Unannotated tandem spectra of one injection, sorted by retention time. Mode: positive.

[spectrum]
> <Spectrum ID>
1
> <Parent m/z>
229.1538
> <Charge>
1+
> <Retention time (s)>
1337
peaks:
{55.0070, 13}
{56.9480, 8}
{68.9720, 27}
{71.0560, 3}
{81.0060, 7}
{83.0471, 11}
{88.0350, 9}
{88.9570, 3}
{95.1270, 7}
{97.0241, 5}
{100.0390, 100}
{100.9700, 3}
{105.0201, 8}
{108.1130, 20}
{109.0350, 7}
{111.0210, 4}
{114.1420, 16}
{115.1200, 15}
{122.9990, 4}
{131.0511, 4}
{144.9770, 5}
{147.0630, 3}
{150.9731, 11}
{159.0550, 4}
{183.0350, 5}
{186.9780, 3}
{201.1430, 3}
{211.0071, 3}

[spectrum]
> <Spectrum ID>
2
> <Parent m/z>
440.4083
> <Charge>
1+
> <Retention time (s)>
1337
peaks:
{56.9980, 11}
{62.0461, 5}
{71.0590, 9}
{73.9820, 11}
{81.0820, 8}
{89.1030, 4}
{95.1080, 6}
{97.0730, 7}
{100.1320, 4}
{100.9900, 11}
{102.0810, 7}
{111.1170, 5}
{112.0630, 4}
{121.0780, 8}
{133.1290, 5}
{139.0400, 7}
{184.1880, 7}
{202.2030, 8}
{239.9771, 5}
{283.3141, 19}
{300.2430, 17}
{338.2501, 5}
{340.2950, 100}
{370.9650, 8}
{376.2220, 4}
{380.3391, 9}
{422.2730, 7}
{423.5110, 6}

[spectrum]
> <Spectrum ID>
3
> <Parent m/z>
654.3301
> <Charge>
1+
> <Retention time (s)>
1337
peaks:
{119.1501, 29}
{184.1570, 9}
{224.1541, 9}
{235.9460, 6}
{236.2861, 77}
{252.2510, 9}
{254.2600, 6}
{264.3130, 67}
{299.3290, 8}
{331.3080, 5}
{363.1680, 5}
{384.2561, 6}
{469.2320, 7}
{474.4830, 10}
{485.2250, 5}
{492.3300, 10}
{524.9380, 5}
{525.2860, 32}
{530.3030, 9}
{554.0851, 18}
{580.1860, 5}
{581.0750, 83}
{581.4330, 100}
{601.4650, 6}
{636.6451, 9}
{637.3430, 89}
{637.8590, 5}
{638.3030, 5}

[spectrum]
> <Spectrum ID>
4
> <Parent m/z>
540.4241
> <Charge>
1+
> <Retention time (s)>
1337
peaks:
{84.9790, 9}
{123.1040, 3}
{340.3060, 7}
{341.3080, 17}
{373.2510, 10}
{429.3181, 100}
{429.9250, 2}
{482.3511, 2}
{484.9420, 2}
{485.3690, 85}

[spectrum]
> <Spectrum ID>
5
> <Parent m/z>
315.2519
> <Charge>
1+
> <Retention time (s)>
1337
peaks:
{57.0580, 15}
{69.1030, 13}
{71.9071, 9}
{81.0610, 14}
{82.0740, 9}
{85.1170, 9}
{95.0890, 14}
{97.0741, 17}
{102.0060, 44}
{111.0550, 10}
{121.0710, 27}
{122.1320, 30}
{123.0900, 28}
{132.0920, 8}
{139.1040, 44}
{140.0940, 43}
{159.0500, 12}
{176.1080, 17}
{184.9711, 11}
{186.0560, 13}
{202.0890, 10}
{203.0461, 45}
{204.1000, 34}
{215.7760, 11}
{216.1940, 100}
{260.1070, 16}
{263.2670, 8}
{299.1970, 9}

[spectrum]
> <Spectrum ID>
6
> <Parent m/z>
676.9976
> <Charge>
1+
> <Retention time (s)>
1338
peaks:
{86.0011, 3}
{124.9710, 3}
{149.0311, 2}
{184.0661, 100}
{185.0960, 13}
{186.0920, 7}
{338.3441, 6}
{340.3110, 24}
{384.6520, 2}
{385.0290, 3}
{385.7450, 8}
{401.9090, 3}
{427.9540, 5}
{442.7341, 3}
{469.9160, 14}
{484.9330, 3}
{511.9440, 10}
{525.8330, 2}
{526.9921, 7}
{553.9990, 18}

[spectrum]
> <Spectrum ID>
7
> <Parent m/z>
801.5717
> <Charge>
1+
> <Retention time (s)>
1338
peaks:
{86.0350, 6}
{184.0380, 100}
{185.1040, 18}
{186.1071, 13}
{618.3840, 3}
{742.4830, 2}

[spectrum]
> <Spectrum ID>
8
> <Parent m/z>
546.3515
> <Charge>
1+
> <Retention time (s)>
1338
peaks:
{83.0410, 4}
{86.0641, 9}
{88.0621, 3}
{88.9760, 9}
{100.1261, 27}
{104.1141, 73}
{119.0921, 3}
{133.0320, 5}
{146.9040, 10}
{158.9980, 6}
{177.0551, 4}
{184.0981, 58}
{207.1070, 3}
{247.2311, 3}
{251.1380, 3}
{280.1450, 3}
{308.3790, 4}
{341.2880, 3}
{367.2870, 6}
{409.3980, 3}
{417.1930, 4}
{473.3721, 4}
{487.3800, 80}
{511.4401, 6}
{528.3480, 9}
{529.0640, 6}
{529.4310, 6}
{546.3441, 100}

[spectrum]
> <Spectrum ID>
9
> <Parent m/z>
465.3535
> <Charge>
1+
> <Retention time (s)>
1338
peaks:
{57.0521, 6}
{69.0470, 8}
{71.0151, 10}
{81.0460, 7}
{83.0811, 6}
{85.0370, 9}
{86.0050, 8}
{119.0600, 36}
{125.0480, 7}
{143.1110, 4}
{148.9521, 5}
{162.8831, 5}
{180.9451, 5}
{184.0330, 5}
{332.9650, 7}
{353.0140, 17}
{353.3910, 8}
{360.0930, 8}
{360.8850, 6}
{361.2170, 9}
{362.0930, 24}
{383.3690, 7}
{405.2160, 31}
{406.1211, 6}
{409.2470, 100}
{430.3781, 9}
{431.9471, 12}
{447.3130, 8}

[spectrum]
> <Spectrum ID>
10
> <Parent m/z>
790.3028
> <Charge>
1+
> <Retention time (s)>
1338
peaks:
{83.0890, 2}
{86.0570, 4}
{109.1480, 2}
{120.9950, 3}
{184.0970, 11}
{184.9570, 2}
{266.1291, 3}
{267.2440, 100}
{267.9231, 4}
{299.9020, 2}
{310.3220, 28}
{490.0351, 3}
{756.2551, 5}
{773.2460, 2}
{774.4510, 2}

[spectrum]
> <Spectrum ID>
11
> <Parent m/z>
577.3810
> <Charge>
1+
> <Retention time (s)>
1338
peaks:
{91.1251, 6}
{104.0660, 4}
{119.1200, 100}
{121.0401, 2}
{167.0390, 3}
{184.0540, 4}
{264.3151, 13}
{274.0691, 4}
{347.1891, 10}
{403.1981, 5}
{409.2500, 4}
{465.2910, 81}
{520.5230, 6}
{521.3340, 71}
{559.4160, 2}

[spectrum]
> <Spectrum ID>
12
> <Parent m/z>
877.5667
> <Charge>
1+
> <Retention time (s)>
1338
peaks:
{86.0410, 18}
{87.0400, 7}
{104.0770, 100}
{105.0930, 23}
{106.1131, 6}
{124.9550, 4}
{184.0100, 46}
{185.0990, 21}
{186.0620, 12}
{299.3480, 4}
{300.2830, 8}
{301.3401, 3}
{405.2900, 3}
{406.1860, 8}
{407.1981, 5}
{408.2330, 5}
{464.2281, 19}
{465.3140, 67}
{466.3151, 61}
{467.3140, 32}
{483.2580, 9}
{484.4091, 8}
{485.3000, 3}
{577.4341, 6}
{578.2880, 14}
{579.4150, 15}
{694.5360, 8}
{845.5580, 14}

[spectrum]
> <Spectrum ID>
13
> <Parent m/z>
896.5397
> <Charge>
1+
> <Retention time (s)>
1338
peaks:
{135.0340, 2}
{299.3030, 4}
{300.3290, 3}
{405.1810, 3}
{406.2081, 3}
{415.2580, 9}
{416.3330, 9}
{427.2460, 34}
{428.2591, 31}
{433.2290, 61}
{434.3040, 46}
{464.2560, 4}
{465.4130, 7}
{486.3061, 7}
{487.3940, 6}
{539.2570, 17}
{540.2471, 13}
{714.6360, 18}
{837.4711, 9}
{838.5471, 100}

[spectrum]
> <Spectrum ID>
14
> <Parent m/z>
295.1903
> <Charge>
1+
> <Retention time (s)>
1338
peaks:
{56.9711, 13}
{69.0321, 3}
{70.9720, 4}
{72.9810, 23}
{81.1070, 5}
{83.1000, 4}
{85.0960, 4}
{91.0210, 20}
{97.1040, 3}
{109.1050, 5}
{123.1220, 3}
{137.1170, 2}
{165.0660, 2}
{169.1540, 5}
{175.1960, 2}
{197.1610, 4}
{221.1210, 5}
{222.1420, 2}
{225.0000, 100}
{226.9780, 16}
{229.0251, 2}

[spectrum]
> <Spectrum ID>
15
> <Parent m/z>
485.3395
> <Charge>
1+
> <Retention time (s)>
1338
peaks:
{80.9911, 5}
{123.1170, 6}
{142.1561, 66}
{143.0970, 33}
{173.8560, 6}
{174.2150, 39}
{175.1210, 21}
{184.0280, 5}
{202.1701, 6}
{255.0460, 51}
{268.9101, 19}
{269.2180, 12}
{271.0130, 23}
{271.3340, 8}
{284.2810, 5}
{285.1301, 5}
{311.2401, 16}
{312.3190, 46}
{337.0400, 100}
{339.0490, 11}
{344.9620, 6}
{353.0140, 7}
{373.1211, 21}
{385.3510, 17}
{419.1350, 51}
{421.1031, 28}
{429.2620, 75}
{467.2650, 5}

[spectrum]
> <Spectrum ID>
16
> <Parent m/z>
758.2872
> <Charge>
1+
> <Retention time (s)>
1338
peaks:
{69.0450, 2}
{86.0971, 4}
{97.0350, 2}
{148.9680, 2}
{167.0440, 3}
{184.1320, 100}
{238.9570, 2}
{299.0660, 10}
{339.2720, 6}
{354.9560, 2}
{358.9670, 5}
{415.0310, 3}
{476.0190, 24}
{520.0270, 15}
{603.5550, 11}
{758.2760, 2}

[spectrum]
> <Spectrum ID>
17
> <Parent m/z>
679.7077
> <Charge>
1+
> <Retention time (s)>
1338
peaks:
{86.0760, 3}
{184.1631, 78}
{185.0670, 20}
{186.0560, 9}
{187.0940, 3}
{340.3510, 100}
{341.2310, 2}
{511.2801, 7}
{567.3990, 8}
{623.3721, 3}

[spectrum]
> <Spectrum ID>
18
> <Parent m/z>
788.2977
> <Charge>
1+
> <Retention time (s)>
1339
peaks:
{83.0121, 9}
{86.0500, 19}
{97.0341, 8}
{100.0821, 7}
{109.0470, 11}
{123.0940, 6}
{128.0350, 10}
{146.9670, 13}
{184.0741, 86}
{185.0781, 11}
{266.1920, 5}
{266.8990, 7}
{267.3210, 100}
{267.9601, 4}
{268.9120, 5}
{294.2081, 6}
{298.0050, 13}
{310.2680, 35}
{311.2271, 65}
{335.2870, 7}
{368.2321, 5}
{515.5520, 6}
{606.4360, 25}
{639.6740, 7}
{665.5181, 7}
{694.2160, 7}
{730.3990, 9}
{747.0640, 5}

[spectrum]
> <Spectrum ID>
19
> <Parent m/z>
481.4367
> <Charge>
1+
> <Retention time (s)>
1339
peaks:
{88.0320, 13}
{142.0930, 100}
{421.2891, 7}
{425.2110, 3}

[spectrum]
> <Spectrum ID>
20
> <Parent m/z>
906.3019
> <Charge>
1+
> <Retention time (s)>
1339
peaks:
{83.0161, 16}
{95.1021, 100}
{107.0250, 15}
{113.0550, 16}
{148.9801, 21}
{156.0391, 56}
{179.1131, 15}
{184.0610, 79}
{224.8761, 24}
{239.0440, 38}
{281.1760, 22}
{282.9701, 55}
{284.8711, 22}
{294.2081, 33}
{299.0690, 20}
{341.2591, 31}
{345.0040, 20}
{355.1201, 80}
{429.1090, 68}
{429.4570, 22}
{430.4391, 14}
{515.3220, 15}
{589.8511, 16}
{590.2790, 23}
{620.9880, 15}
{692.3600, 20}
{745.5370, 16}
{897.3260, 16}

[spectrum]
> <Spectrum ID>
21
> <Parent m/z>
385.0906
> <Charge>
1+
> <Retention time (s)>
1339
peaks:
{56.9680, 4}
{66.9940, 5}
{72.9520, 18}
{81.0030, 6}
{85.0220, 5}
{91.0140, 14}
{95.1250, 4}
{99.0171, 18}
{102.0331, 9}
{109.0040, 4}
{123.0430, 6}
{148.9830, 20}
{159.9810, 5}
{166.9800, 15}
{202.1320, 6}
{221.0421, 43}
{225.1151, 100}
{226.9930, 16}
{239.0611, 44}
{243.9290, 4}
{280.9340, 3}
{295.0840, 13}
{299.0261, 26}
{313.0561, 5}
{334.8870, 4}
{356.7240, 32}
{357.1860, 10}
{367.3980, 6}

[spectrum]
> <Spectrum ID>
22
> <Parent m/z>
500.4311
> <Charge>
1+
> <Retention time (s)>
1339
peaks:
{58.9361, 8}
{74.0250, 100}
{81.0710, 3}
{86.0600, 4}
{101.9930, 7}
{111.0360, 3}
{117.1560, 4}
{163.1470, 3}
{185.0541, 2}
{201.1671, 3}
{203.0761, 12}
{236.2751, 2}
{262.3281, 8}
{314.2050, 11}
{388.2591, 12}
{416.4580, 2}
{426.4040, 2}
{443.2210, 3}
{444.2780, 61}
{444.7401, 4}
{447.6960, 2}
{465.2450, 6}
{482.5890, 3}

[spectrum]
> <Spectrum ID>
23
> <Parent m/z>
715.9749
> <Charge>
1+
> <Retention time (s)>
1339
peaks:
{184.0110, 11}
{356.8650, 43}
{383.7860, 10}
{384.8670, 100}
{399.8351, 39}
{426.7540, 94}
{441.7970, 36}
{468.8980, 91}
{472.7840, 11}
{483.9170, 34}
{484.9310, 11}
{495.9971, 15}
{509.9130, 10}
{510.9471, 95}
{511.7010, 11}
{515.1301, 12}
{521.8821, 18}
{526.8540, 11}
{536.7980, 10}
{542.8840, 35}
{543.2110, 14}
{549.8541, 16}
{563.9650, 16}
{564.6971, 11}
{578.9550, 66}
{591.9401, 26}
{605.8870, 24}
{606.2451, 15}

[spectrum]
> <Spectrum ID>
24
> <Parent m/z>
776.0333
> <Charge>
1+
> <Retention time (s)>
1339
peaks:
{86.0580, 9}
{142.1330, 5}
{183.9890, 100}
{358.8510, 6}
{384.6610, 3}
{387.0230, 5}
{426.7280, 3}
{428.8671, 10}
{443.8100, 5}
{470.8890, 13}
{475.8661, 3}
{485.9300, 9}
{494.3410, 8}
{512.0560, 3}
{512.7780, 16}
{513.1900, 9}
{516.7720, 8}
{521.1381, 6}
{521.7531, 5}
{522.3051, 18}
{544.5710, 8}
{544.9631, 8}
{580.7250, 5}
{593.9460, 8}
{595.5970, 3}
{607.9850, 10}
{718.0370, 18}
{732.5980, 4}

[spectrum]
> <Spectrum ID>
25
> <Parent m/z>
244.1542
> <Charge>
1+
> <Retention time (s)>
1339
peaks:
{54.9081, 80}
{56.9921, 3}
{69.0281, 3}
{73.0031, 21}
{81.0731, 5}
{83.0411, 100}
{84.9810, 5}
{95.0540, 3}
{109.1210, 5}
{111.1241, 5}
{111.9810, 12}
{114.0851, 4}
{117.0060, 3}
{123.1451, 4}
{127.0601, 3}
{129.8600, 4}
{132.0930, 5}
{157.8700, 7}
{159.9111, 39}
{163.1540, 3}
{170.0670, 6}
{180.1340, 3}
{185.9620, 3}
{188.0760, 10}
{213.9820, 6}
{216.0800, 19}
{225.9800, 3}
{227.0850, 3}

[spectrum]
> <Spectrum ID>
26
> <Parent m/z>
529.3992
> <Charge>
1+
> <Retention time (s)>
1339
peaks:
{86.1100, 5}
{104.0551, 73}
{184.0901, 100}
{258.1471, 3}
{346.4030, 4}
{361.1270, 3}
{417.2151, 32}
{473.3281, 18}
{511.3670, 20}

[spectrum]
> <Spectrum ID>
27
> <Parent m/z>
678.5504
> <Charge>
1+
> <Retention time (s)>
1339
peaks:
{184.1021, 100}
{185.0170, 28}
{186.0450, 22}
{187.0570, 3}
{678.5430, 3}

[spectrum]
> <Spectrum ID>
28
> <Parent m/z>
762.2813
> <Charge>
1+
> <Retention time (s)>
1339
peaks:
{68.9601, 15}
{74.0050, 14}
{83.0270, 20}
{84.0110, 9}
{97.1060, 21}
{98.1280, 8}
{111.1171, 8}
{112.0691, 14}
{184.0620, 63}
{185.0281, 13}
{240.1840, 37}
{266.1140, 12}
{284.0171, 6}
{285.2220, 10}
{490.0170, 100}
{490.9800, 75}
{491.7790, 9}
{514.5490, 6}
{522.1150, 6}
{533.9691, 24}
{534.7610, 17}
{535.1290, 24}
{622.6611, 7}
{639.5360, 10}
{701.2170, 8}
{703.5851, 14}
{745.2800, 56}
{745.9410, 12}

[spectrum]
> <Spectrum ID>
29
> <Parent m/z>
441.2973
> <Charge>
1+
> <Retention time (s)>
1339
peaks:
{56.9320, 6}
{68.9331, 7}
{71.0330, 4}
{81.0570, 5}
{83.0851, 5}
{85.1161, 6}
{97.0310, 9}
{99.1021, 100}
{102.1150, 17}
{109.1330, 9}
{119.0931, 4}
{121.1190, 8}
{123.0960, 7}
{135.0370, 7}
{153.1570, 4}
{159.0460, 22}
{180.9321, 11}
{199.1000, 8}
{202.0760, 4}
{203.1971, 5}
{217.1901, 4}
{315.2850, 11}
{341.1451, 7}
{352.0340, 22}
{352.3951, 14}
{381.3210, 16}
{385.1320, 17}
{423.1940, 4}

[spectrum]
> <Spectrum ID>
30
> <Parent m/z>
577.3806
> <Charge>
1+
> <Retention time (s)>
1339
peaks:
{81.0880, 3}
{83.0630, 2}
{85.1030, 2}
{91.0070, 9}
{119.0960, 100}
{120.0660, 29}
{120.9850, 2}
{123.1320, 4}
{183.1140, 2}
{184.0870, 11}
{202.1300, 4}
{216.1051, 5}
{285.1281, 4}
{334.8541, 3}
{347.2101, 6}
{348.2130, 6}
{375.8000, 4}
{410.0710, 4}
{419.3180, 2}
{439.8921, 3}
{465.2031, 19}
{466.2760, 59}
{476.7171, 2}
{506.6550, 3}
{521.4050, 9}
{522.3380, 69}
{545.2290, 2}
{561.4900, 7}

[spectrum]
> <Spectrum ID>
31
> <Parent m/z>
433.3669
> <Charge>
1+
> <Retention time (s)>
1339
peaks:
{56.8931, 55}
{69.0511, 34}
{70.9970, 66}
{80.9660, 11}
{83.0460, 36}
{95.0890, 11}
{97.0011, 28}
{107.0860, 8}
{111.1190, 33}
{119.0530, 71}
{120.0220, 39}
{121.0590, 8}
{123.0270, 18}
{135.0810, 30}
{136.1261, 21}
{141.1420, 10}
{149.0110, 30}
{151.0670, 43}
{165.0611, 19}
{166.9730, 100}
{168.0450, 14}
{179.0690, 9}
{191.1241, 9}
{205.1050, 9}
{363.2200, 8}
{377.1151, 12}
{415.3521, 26}
{416.2510, 7}

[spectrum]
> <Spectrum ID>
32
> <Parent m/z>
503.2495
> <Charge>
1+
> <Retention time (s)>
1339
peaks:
{149.0830, 4}
{254.9810, 18}
{269.0100, 12}
{270.8330, 13}
{281.0291, 2}
{299.0720, 8}
{337.1110, 82}
{339.0490, 22}
{345.1610, 2}
{352.9880, 15}
{362.3130, 8}
{391.1281, 2}
{409.2240, 2}
{414.8760, 2}
{415.1810, 3}
{419.1650, 100}
{421.1130, 52}
{437.1950, 5}
{447.3000, 6}
{485.3230, 3}

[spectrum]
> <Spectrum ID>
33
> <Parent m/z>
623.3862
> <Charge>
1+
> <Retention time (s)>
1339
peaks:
{66.9000, 4}
{71.0600, 3}
{78.9970, 3}
{80.9710, 5}
{83.1110, 3}
{85.0890, 3}
{90.9830, 5}
{93.0910, 4}
{95.0570, 8}
{105.0340, 3}
{107.0721, 2}
{109.0140, 4}
{117.1081, 2}
{133.0060, 3}
{239.1501, 2}
{313.3820, 4}
{455.2590, 15}
{511.3150, 100}
{566.9531, 2}
{567.3810, 78}
{568.0090, 2}

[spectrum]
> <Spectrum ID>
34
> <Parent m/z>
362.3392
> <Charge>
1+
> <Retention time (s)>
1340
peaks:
{55.0641, 2}
{56.9820, 45}
{66.9411, 4}
{68.9971, 2}
{71.0840, 5}
{80.9980, 3}
{82.9870, 6}
{88.9470, 3}
{95.0511, 4}
{97.0430, 4}
{99.0160, 3}
{102.0630, 5}
{107.1100, 4}
{121.1500, 4}
{123.0940, 9}
{143.0240, 3}
{148.9651, 100}
{167.0610, 5}
{176.9910, 2}
{202.1690, 5}
{233.2200, 3}
{251.0480, 34}
{265.2090, 3}
{284.2330, 2}
{307.1690, 16}
{327.1480, 2}
{344.9820, 4}
{345.3280, 4}

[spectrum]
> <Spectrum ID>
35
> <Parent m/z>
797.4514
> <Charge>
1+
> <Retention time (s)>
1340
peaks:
{86.0031, 8}
{104.0560, 15}
{146.9250, 6}
{184.1100, 38}
{185.0290, 6}
{206.0810, 6}
{247.0000, 2}
{288.9881, 2}
{305.9540, 100}
{614.5380, 58}
{620.4180, 16}
{639.5220, 2}
{738.4791, 24}
{739.1210, 4}
{779.6680, 2}

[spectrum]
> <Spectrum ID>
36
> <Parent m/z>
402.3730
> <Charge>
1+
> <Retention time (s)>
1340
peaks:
{54.9710, 3}
{72.9641, 6}
{81.0630, 7}
{91.0640, 7}
{95.1050, 5}
{99.0721, 100}
{109.0770, 3}
{113.0310, 3}
{123.0891, 2}
{148.9751, 10}
{167.0621, 11}
{221.0460, 30}
{223.1081, 2}
{225.0670, 54}
{226.9301, 8}
{239.1420, 36}
{295.1920, 32}
{299.0551, 18}
{313.1050, 13}

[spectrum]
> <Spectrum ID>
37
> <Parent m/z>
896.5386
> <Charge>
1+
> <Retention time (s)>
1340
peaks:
{87.0850, 8}
{104.0970, 3}
{134.9961, 3}
{184.0440, 11}
{299.1560, 6}
{300.2581, 3}
{322.3560, 4}
{407.3250, 5}
{414.9130, 4}
{415.2501, 5}
{427.1770, 20}
{428.1720, 32}
{429.1230, 28}
{433.1671, 29}
{434.2510, 49}
{434.9340, 17}
{435.3370, 28}
{464.2950, 5}
{465.3660, 3}
{465.7320, 5}
{539.3030, 20}
{540.2521, 18}
{541.1151, 15}
{714.3990, 3}
{715.4260, 8}
{715.7980, 5}
{838.4770, 13}
{839.4920, 100}

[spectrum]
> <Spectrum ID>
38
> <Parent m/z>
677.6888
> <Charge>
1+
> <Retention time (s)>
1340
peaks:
{184.1780, 100}
{184.9950, 53}
{185.9720, 23}

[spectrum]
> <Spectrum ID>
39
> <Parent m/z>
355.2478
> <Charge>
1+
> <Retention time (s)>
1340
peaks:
{56.9721, 22}
{67.0490, 7}
{69.0270, 4}
{70.9911, 8}
{73.0311, 72}
{80.9900, 4}
{83.0620, 5}
{85.0540, 8}
{91.0540, 70}
{95.1070, 10}
{97.0461, 4}
{109.1130, 7}
{113.0060, 3}
{123.0400, 6}
{127.0371, 4}
{149.0340, 4}
{151.1780, 3}
{165.0430, 5}
{189.2000, 3}
{225.0801, 3}
{249.1460, 8}
{267.1150, 9}
{268.9620, 20}
{277.2160, 5}
{285.0880, 100}
{298.9970, 3}
{313.1320, 3}
{337.2491, 4}

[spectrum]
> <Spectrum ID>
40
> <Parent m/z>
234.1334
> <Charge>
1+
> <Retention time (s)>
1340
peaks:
{44.9620, 25}
{54.9950, 13}
{56.9760, 11}
{69.0381, 3}
{71.0200, 10}
{83.0551, 10}
{88.9891, 4}
{93.0390, 4}
{98.9900, 5}
{101.0170, 9}
{106.8831, 3}
{111.0151, 48}
{119.0031, 3}
{121.9501, 3}
{136.0620, 3}
{136.9690, 4}
{143.1591, 2}
{146.0010, 4}
{147.0351, 5}
{149.9370, 5}
{155.0130, 78}
{156.9940, 3}
{159.9260, 3}
{173.0930, 94}
{187.9701, 4}
{199.0520, 19}
{216.1890, 6}
{217.1830, 100}

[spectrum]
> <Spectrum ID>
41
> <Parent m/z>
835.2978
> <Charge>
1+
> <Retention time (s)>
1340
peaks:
{83.0870, 4}
{184.0460, 35}
{185.0921, 5}
{224.2251, 16}
{225.1351, 5}
{236.2010, 100}
{236.9250, 5}
{237.2780, 46}
{252.1050, 4}
{253.1471, 6}
{254.2310, 9}
{264.2680, 59}
{265.1981, 44}
{268.3190, 9}
{282.3410, 5}
{283.3050, 6}
{294.2440, 5}
{354.9241, 5}
{355.9980, 4}
{463.3321, 6}
{474.4250, 6}
{475.3811, 9}
{490.0320, 29}
{492.5300, 32}
{493.5160, 60}
{534.0740, 12}
{772.5170, 5}
{817.5790, 16}

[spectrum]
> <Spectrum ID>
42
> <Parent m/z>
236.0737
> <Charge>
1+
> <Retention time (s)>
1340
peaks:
{55.8991, 26}
{57.0090, 75}
{58.0190, 29}
{58.9430, 14}
{74.0860, 11}
{77.0121, 5}
{82.0581, 11}
{87.0200, 8}
{95.0500, 44}
{96.0941, 5}
{102.1400, 16}
{104.0131, 32}
{107.0190, 11}
{121.0301, 19}
{132.9810, 6}
{141.0331, 76}
{148.0531, 6}
{152.1801, 9}
{162.0030, 7}
{171.0781, 5}
{177.1690, 7}
{179.0861, 23}
{180.1561, 82}
{191.0680, 10}
{194.1890, 13}
{218.1210, 10}
{219.0300, 100}
{219.9391, 5}

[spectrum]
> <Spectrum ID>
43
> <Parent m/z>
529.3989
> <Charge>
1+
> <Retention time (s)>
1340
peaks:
{104.0650, 79}
{127.0180, 4}
{184.1100, 100}
{185.0680, 32}
{258.0020, 2}
{362.1371, 9}
{369.3220, 17}
{383.2551, 3}
{417.1400, 15}
{417.4430, 15}
{418.2851, 91}
{473.2981, 11}
{474.3800, 49}
{512.4630, 30}

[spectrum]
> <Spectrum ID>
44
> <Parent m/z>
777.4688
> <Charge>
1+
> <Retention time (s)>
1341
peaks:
{86.0881, 9}
{104.1250, 3}
{146.8790, 3}
{184.1010, 100}
{185.0421, 12}
{462.1650, 3}
{493.2950, 15}
{521.3201, 33}
{572.5970, 3}
{594.5630, 12}
{718.4440, 4}
{731.6030, 3}

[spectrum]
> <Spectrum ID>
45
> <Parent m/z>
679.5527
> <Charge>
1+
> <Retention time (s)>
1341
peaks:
{86.0321, 4}
{184.0750, 100}
{185.1100, 35}
{186.0910, 35}
{187.1030, 10}
{187.9690, 2}
{340.3030, 40}
{511.3231, 6}
{549.3771, 2}
{567.3120, 6}
{623.3600, 3}
{679.5580, 9}

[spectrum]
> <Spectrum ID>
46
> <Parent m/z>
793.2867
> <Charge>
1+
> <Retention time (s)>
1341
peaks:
{68.9861, 3}
{83.0510, 3}
{85.0580, 2}
{86.0051, 9}
{86.9920, 2}
{95.0660, 5}
{97.9651, 3}
{100.1171, 8}
{109.1130, 2}
{111.0480, 2}
{124.9861, 4}
{146.9471, 7}
{184.0630, 100}
{185.0211, 15}
{236.1570, 17}
{237.2490, 8}
{280.3291, 2}
{489.8890, 4}
{514.2671, 2}
{647.5240, 2}
{669.5760, 28}

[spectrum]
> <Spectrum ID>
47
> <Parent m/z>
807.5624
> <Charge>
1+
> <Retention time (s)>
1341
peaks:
{124.9720, 2}
{184.1040, 100}
{184.9960, 27}
{186.1091, 15}
{624.5621, 2}

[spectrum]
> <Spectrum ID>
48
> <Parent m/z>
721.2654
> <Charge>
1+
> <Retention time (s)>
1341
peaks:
{147.0500, 4}
{184.1201, 69}
{185.0550, 13}
{225.0591, 3}
{244.2090, 100}
{245.1430, 4}
{303.9950, 3}
{324.1190, 3}
{452.8470, 3}
{467.1610, 7}
{480.7610, 5}
{514.9720, 3}
{524.6300, 3}
{538.2291, 3}
{548.9350, 4}
{551.1300, 3}
{563.8080, 3}
{609.4010, 3}
{638.6160, 3}
{639.6220, 4}
{644.6460, 3}
{660.4020, 4}
{663.4880, 8}
{665.6310, 5}
{676.9150, 3}
{685.3570, 3}
{703.2181, 5}
{704.2090, 37}

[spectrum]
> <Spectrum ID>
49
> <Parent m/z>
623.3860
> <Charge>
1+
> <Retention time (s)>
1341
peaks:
{72.9971, 9}
{81.0580, 3}
{82.9540, 3}
{91.0680, 12}
{148.9970, 25}
{151.1670, 3}
{167.0031, 23}
{221.1420, 95}
{223.0590, 5}
{225.0170, 86}
{226.9450, 15}
{238.2700, 6}
{239.0300, 100}
{281.0081, 9}
{295.0851, 66}
{299.0590, 52}
{313.0461, 18}
{355.1060, 7}
{358.9841, 5}
{369.0691, 34}
{455.1600, 3}
{456.1671, 7}
{511.2340, 17}
{511.8571, 4}
{512.2800, 54}
{567.4380, 5}
{568.4150, 42}
{571.5861, 6}

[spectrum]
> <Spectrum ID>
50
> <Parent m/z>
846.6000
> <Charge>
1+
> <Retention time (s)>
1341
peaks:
{86.0530, 9}
{123.1451, 3}
{124.9451, 4}
{146.9110, 5}
{149.1430, 2}
{184.0060, 100}
{184.8271, 6}
{185.2170, 5}
{225.1500, 5}
{239.0221, 4}
{299.0100, 3}
{450.0461, 3}
{474.4261, 4}
{512.3920, 2}
{665.5500, 49}
{700.3240, 2}
{789.5021, 26}
{789.9690, 3}
{795.5300, 2}

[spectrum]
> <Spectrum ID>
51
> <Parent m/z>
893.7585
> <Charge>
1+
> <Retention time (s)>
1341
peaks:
{171.0520, 8}
{184.1401, 100}
{215.9600, 10}
{281.2080, 6}
{339.1680, 13}
{343.8690, 7}
{352.7671, 9}
{361.9090, 7}
{397.0660, 6}
{416.2381, 6}
{417.0130, 7}
{429.3430, 33}
{447.3600, 57}
{454.6880, 7}
{460.9950, 8}
{469.0290, 12}
{502.5320, 12}
{522.6770, 15}
{533.9460, 10}
{549.3641, 7}
{582.2060, 12}
{593.5130, 6}
{616.5151, 6}
{641.3420, 7}
{678.6070, 8}
{695.8910, 7}
{710.4530, 9}
{834.6381, 19}

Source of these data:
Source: Homo sapiens
MS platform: Orbitrap Eclipse
Study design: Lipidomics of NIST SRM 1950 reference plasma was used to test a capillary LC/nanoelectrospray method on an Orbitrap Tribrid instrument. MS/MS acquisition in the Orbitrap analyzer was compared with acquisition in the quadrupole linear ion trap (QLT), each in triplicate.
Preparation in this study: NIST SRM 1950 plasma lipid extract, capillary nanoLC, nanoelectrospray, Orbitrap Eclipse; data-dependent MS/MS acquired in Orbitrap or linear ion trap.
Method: MS/MS in quadrupole linear ion trap
Material: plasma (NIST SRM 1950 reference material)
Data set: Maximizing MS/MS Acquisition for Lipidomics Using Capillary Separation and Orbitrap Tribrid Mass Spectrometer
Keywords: lipidomics, nanoLC, tribrid instrument
